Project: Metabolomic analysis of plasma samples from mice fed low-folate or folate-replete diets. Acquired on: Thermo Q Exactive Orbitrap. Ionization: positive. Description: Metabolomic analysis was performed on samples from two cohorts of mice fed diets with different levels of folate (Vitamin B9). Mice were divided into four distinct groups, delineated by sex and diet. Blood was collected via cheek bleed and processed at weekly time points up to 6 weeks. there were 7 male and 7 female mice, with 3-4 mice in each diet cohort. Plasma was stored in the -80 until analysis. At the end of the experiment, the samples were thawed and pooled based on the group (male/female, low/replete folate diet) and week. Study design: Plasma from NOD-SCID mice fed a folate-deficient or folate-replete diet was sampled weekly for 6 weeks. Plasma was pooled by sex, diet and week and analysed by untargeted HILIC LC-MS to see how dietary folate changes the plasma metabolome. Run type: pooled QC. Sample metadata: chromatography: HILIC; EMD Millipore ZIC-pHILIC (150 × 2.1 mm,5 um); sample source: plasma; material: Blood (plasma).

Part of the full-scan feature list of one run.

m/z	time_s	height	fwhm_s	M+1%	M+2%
187.108	137	7.4e4	13	-	-
116.115	137	6.1e4	18	-	-
166.975	137	5.7e4	91	-	-
182.081	137	4.1e4	10	-	-
212.176	138	1.8e5	24	-	-
815.633	138	8.7e4	28	-	-
212.149	138	7.7e4	10	-	-
86.096	138	6.3e4	19	-	-
210.899	138	5.5e4	91	-	-
248.164	138	5.4e4	19	-	-
144.102	138	5.3e4	42	-	-
336.193	138	5.1e4	5	-	-
177.047	139	1.3e5	16	-	-
206.140	139	1.1e5	20	-	-
205.042	139	1.1e5	19	-	-
138.128	139	7.8e4	34	-	-
438.179	139	6.2e4	10	-	-
235.169	139	5.0e4	18	-	-
184.133	140	3.1e5	40	-	-
176.038	140	8.9e4	27	-	-
151.031	140	7.6e4	11	-	-
89.079	140	5.0e4	14	-	-
195.057	142	2.5e5	14	-	-
197.054	142	9.0e4	14	-	-
251.150	143	9.0e4	19	-	-
338.342	143	6.9e4	54	-	-
260.186	144	1.1e5	36	-	-
187.144	144	7.7e4	19	-	-
153.066	144	6.2e4	24	-	-
438.379	144	4.8e4	19	-	-
212.115	147	6.0e4	13	-	-
234.149	147	5.0e4	6	-	-
150.121	147	3.8e4	6	-	-
181.026	149	1.6e5	12	-	-
184.097	149	6.0e4	19	-	-
515.988	149	5.9e4	16	-	-
134.027	149	5.6e4	14	-	-
167.045	149	4.8e4	21	-	-
114.055	149	3.9e4	6	-	-
185.137	149	3.8e4	13	-	-
169.097	150	2.3e5	14	-	-
182.118	150	7.3e4	69	-	-
171.186	150	6.3e4	18	-	-
732.552	150	4.8e4	15	-	-
550.387	150	4.2e4	11	-	-
76.039	151	1.0e5	28	-	-
902.814	151	7.6e4	161	-	-
146.118	151	6.7e4	11	-	-
872.768	151	5.2e4	10	-	-
788.671	151	5.1e4	13	-	-
212.897	151	4.9e4	19	-	-
131.163	151	4.6e4	13	-	-
90.055	151	4.4e4	13	-	-
138.091	153	1.5e5	16	-	-
223.064	153	3.9e4	8	-	-
212.081	154	1.5e5	24	-	-
536.166	154	6.6e4	90	-	-
152.100	154	6.6e4	15	-	-
328.202	154	6.3e4	34	-	-
130.032	154	6.2e4	48	-	-
102.063	154	4.3e4	17	-	-
428.275	155	6.7e4	28	-	-
254.140	155	6.3e4	33	-	-
168.123	156	1.4e5	17	-	-
314.179	156	6.5e4	195	-	-
100.039	156	6.1e4	10	-	-
390.964	156	4.4e4	15	-	-
394.046	156	4.3e4	13	-	-
212.015	157	1.4e5	31	-	-
172.072	157	1.4e5	7	-	-
87.399	157	7.9e4	8	-	-
111.092	157	4.8e4	11	-	-
150.121	157	3.9e4	6	-	-
91.054	159	9.8e4	36	-	-
123.081	159	5.9e4	22	-	-
181.122	159	4.7e4	27	-	-
95.085	159	4.0e4	6	-	-
293.175	159	3.8e4	11	-	-
172.170	160	6.3e4	36	-	-
288.144	160	5.5e4	59	-	-
211.144	160	4.0e4	10	-	-
184.097	160	4.0e4	5	-	-
251.037	161	5.5e4	12	-	-
223.096	162	6.8e4	18	-	-
452.322	162	6.0e4	120	-	-
158.045	163	1.5e5	31	-	-
132.102	163	1.1e5	21	-	-
87.399	163	6.8e4	18	-	-
212.116	163	6.0e4	13	-	-
319.166	163	5.3e4	17	-	-
112.051	163	5.2e4	27	-	-
237.124	163	4.6e4	13	-	-
195.138	163	4.3e4	10	-	-
278.903	163	4.3e4	17	-	-
162.076	165	1.6e5	34	-	-
195.084	165	8.7e4	15	-	-
139.087	165	8.1e4	91	-	-
315.253	165	6.1e4	44	-	-
448.350	165	5.4e4	11	-	-
169.072	165	5.2e4	12	-	-
